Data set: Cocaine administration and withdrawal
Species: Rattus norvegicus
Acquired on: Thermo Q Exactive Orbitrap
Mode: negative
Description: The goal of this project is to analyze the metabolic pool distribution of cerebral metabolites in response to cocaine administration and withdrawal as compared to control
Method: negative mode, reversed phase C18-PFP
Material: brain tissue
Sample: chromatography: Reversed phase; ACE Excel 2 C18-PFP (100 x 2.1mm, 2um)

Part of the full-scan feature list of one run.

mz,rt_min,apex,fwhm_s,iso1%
961.5,3.11,7.8e3,4,66
863.1,3.11,7.1e3,4,-
627.1,3.11,7.0e3,5,-
524.9,3.11,6.5e3,3,-
300.1,3.11,6.4e3,5,-
791.3,3.11,6.2e3,3,-
472.3,3.11,5.9e3,7,-
758.0,3.11,5.9e3,3,-
401.3,3.11,5.7e3,2,-
857.3,3.11,5.6e3,2,-
364.0,3.11,5.2e3,4,-
813.8,3.11,5.2e3,3,-
488.2,3.11,3.5e4,3,-
511.0,3.11,3.5e4,3,31
773.8,3.11,2.1e4,2,46
756.0,3.11,1.3e4,3,58
751.1,3.11,1.1e4,2,-
628.8,3.11,1.0e4,2,-
802.7,3.11,8.2e3,4,-
470.3,3.11,7.5e3,4,-
497.3,3.11,7.3e3,2,41
312.2,3.11,6.5e3,3,-
362.1,3.11,6.1e3,2,-
547.0,3.11,6.1e3,4,-
586.3,3.11,6.1e3,8,-
901.4,3.11,5.7e3,2,86
468.4,3.11,5.3e3,2,-
998.7,3.12,3.3e4,2,44
754.0,3.12,3.0e4,2,31
229.2,3.12,3.0e4,2,19
752.1,3.12,2.6e4,3,58
775.8,3.12,2.2e4,2,43
996.7,3.12,2.1e4,2,65
629.8,3.12,1.9e4,2,48
225.1,3.12,1.5e4,3,-
777.8,3.12,9.2e3,2,40
526.9,3.12,9.2e3,5,-
791.9,3.12,7.7e3,3,-
773.0,3.12,7.4e3,4,-
793.8,3.12,7.1e3,3,-
995.9,3.12,7.0e3,3,-
385.1,3.12,5.9e3,3,-
819.0,3.12,5.6e3,5,-
846.1,3.13,1.2e4,3,-
628.0,3.13,9.6e3,4,-
787.3,3.13,8.7e3,4,-
959.6,3.13,6.3e3,3,55
368.3,3.13,6.1e3,2,-
770.0,3.13,5.8e3,3,-
448.2,3.13,5.2e3,4,-
804.8,3.13,5.1e3,2,-
642.4,3.14,9.8e3,2,-
328.0,3.14,9.8e3,4,-
235.2,3.14,8.9e3,2,-
325.9,3.14,8.8e3,5,-
910.7,3.14,6.5e3,3,-
794.9,3.14,6.4e3,5,64
861.5,3.14,5.6e3,4,65
994.7,3.14,1.4e4,4,-
859.0,3.15,1.2e4,3,45
858.4,3.15,8.1e3,4,-
869.6,3.15,6.0e3,4,53
887.6,3.15,5.3e3,3,-
958.6,3.17,5.8e3,2,-
605.1,3.18,9.9e3,2,46
223.2,3.18,5.5e3,3,-
431.1,3.19,1.1e4,2,-
354.2,3.19,8.7e3,7,-
983.1,3.19,6.0e3,6,67
712.0,3.19,1.7e4,1,23
723.0,3.19,6.8e3,2,-
932.8,3.19,5.4e3,2,-
879.7,3.20,1.5e4,2,45
908.3,3.20,8.6e3,3,55
851.7,3.20,7.0e3,6,-
983.6,3.20,6.4e3,5,-
951.7,3.20,5.2e3,3,73
285.2,3.21,8.5e3,2,-
321.1,3.21,7.6e3,2,-
975.8,3.21,7.3e3,4,-
158.1,3.21,7.1e3,2,-
641.4,3.21,5.8e3,2,-
837.9,3.22,6.8e3,2,-
826.5,3.22,5.8e3,3,51
732.4,3.23,1.1e4,3,-
505.3,3.23,6.2e3,3,-
767.2,3.23,5.7e3,4,-
376.1,3.24,1.0e4,2,-
988.0,3.24,1.0e4,3,52
488.2,3.24,7.5e3,2,46
965.2,3.24,5.7e3,3,-
931.1,3.24,6.6e3,4,-
938.6,3.24,6.3e3,2,-
772.3,3.24,6.0e3,4,-
742.0,3.24,5.7e3,4,-
391.2,3.25,8.6e3,4,-
320.1,3.25,6.3e3,3,-
773.2,3.25,6.2e3,3,-
552.4,3.26,7.8e3,3,33
985.2,3.26,5.6e3,2,-
675.1,3.27,3.5e4,1,46
359.1,3.27,1.8e4,2,-
840.6,3.27,5.7e3,2,-
674.5,3.27,5.4e3,3,-
801.1,3.28,3.0e4,1,-
390.2,3.28,8.2e3,2,-
849.4,3.28,5.9e3,3,-
931.8,3.29,2.3e4,2,40
943.2,3.29,1.0e4,3,78
812.1,3.29,1.0e4,3,46
942.3,3.29,8.0e3,3,-
919.7,3.29,7.1e3,3,-
341.1,3.29,6.9e3,3,-
845.0,3.29,5.5e3,3,-
958.6,3.30,8.4e3,4,-
197.0,3.30,7.8e3,4,-
322.3,3.30,6.5e3,2,-
638.2,3.30,6.3e3,3,-
787.3,3.32,1.4e4,2,-
243.2,3.32,9.1e3,3,-
784.4,3.32,7.1e3,3,-
476.2,3.32,1.4e4,2,22
240.1,3.32,7.5e3,2,-
780.5,3.32,6.7e3,2,44
946.6,3.33,1.1e4,2,59
862.1,3.34,1.1e4,2,-
986.9,3.34,7.1e3,4,-
405.2,3.35,1.0e4,4,23
326.1,3.35,6.7e3,2,-
359.2,3.35,6.6e3,4,-
350.2,3.36,2.5e4,2,21
304.1,3.36,2.0e4,2,24
372.2,3.36,7.8e3,2,-
314.2,3.36,6.2e3,3,-
995.2,3.36,7.7e3,4,-
896.3,3.36,5.7e3,3,41
689.0,3.36,5.6e3,2,-
493.4,3.36,5.6e3,3,-
796.6,3.37,1.8e4,2,44
292.2,3.37,1.4e4,2,19
923.1,3.37,5.5e3,4,35
190.0,3.38,3.5e4,2,14
213.0,3.38,7.3e3,3,26
460.2,3.38,6.8e3,2,44
597.3,3.38,6.0e3,4,-
935.2,3.39,2.5e4,4,62
431.1,3.39,1.6e4,2,25
929.6,3.39,1.3e4,3,46
946.3,3.39,8.2e3,4,-
968.1,3.39,6.3e3,3,39
161.0,3.39,5.1e3,13,-
322.2,3.40,1.6e4,2,-
931.3,3.40,1.1e4,4,-
633.4,3.40,7.3e3,4,-
704.2,3.40,5.2e3,2,-
605.1,3.40,1.0e4,3,46
942.2,3.40,8.3e3,4,-
943.1,3.41,8.7e3,4,59
954.3,3.41,7.5e3,2,-
488.3,3.41,6.0e3,2,-
932.2,3.42,2.1e4,3,36
815.2,3.42,8.7e3,3,47
787.7,3.42,6.6e3,3,-
921.9,3.42,6.4e3,2,-
451.4,3.42,5.9e3,3,-
692.3,3.42,5.2e3,2,-
281.2,3.43,1.7e4,2,21
324.3,3.44,1.6e4,2,19
818.5,3.44,8.9e3,4,-
939.2,3.44,2.1e4,2,25
774.0,3.44,1.5e4,3,33
939.7,3.45,1.2e4,5,-
963.2,3.45,8.6e3,3,-
981.9,3.45,7.1e3,2,-
981.1,3.45,7.0e3,3,-
917.3,3.45,6.0e3,2,-
831.4,3.45,6.0e3,5,62
966.4,3.45,5.5e3,7,-
812.0,3.45,5.4e3,4,-
596.5,3.46,3.3e4,1,-
993.7,3.46,2.7e4,2,58
861.6,3.46,2.7e4,3,-
634.7,3.46,2.5e4,3,-
852.1,3.46,2.0e4,3,43
936.7,3.46,1.8e4,2,-
872.5,3.46,1.4e4,5,32
982.7,3.46,9.2e3,2,-
129.0,3.46,9.1e3,2,-
978.7,3.46,9.1e3,3,39
947.8,3.46,8.6e3,3,-
906.6,3.46,7.8e3,3,-
925.5,3.46,7.8e3,4,79
989.6,3.46,6.8e3,2,54
597.2,3.46,6.3e3,2,-
874.1,3.46,5.9e3,1,45
974.1,3.46,5.5e3,3,-
810.3,3.46,5.2e3,3,-
824.8,3.47,3.4e4,2,29
862.2,3.47,1.4e4,3,33
659.8,3.47,1.1e4,3,-
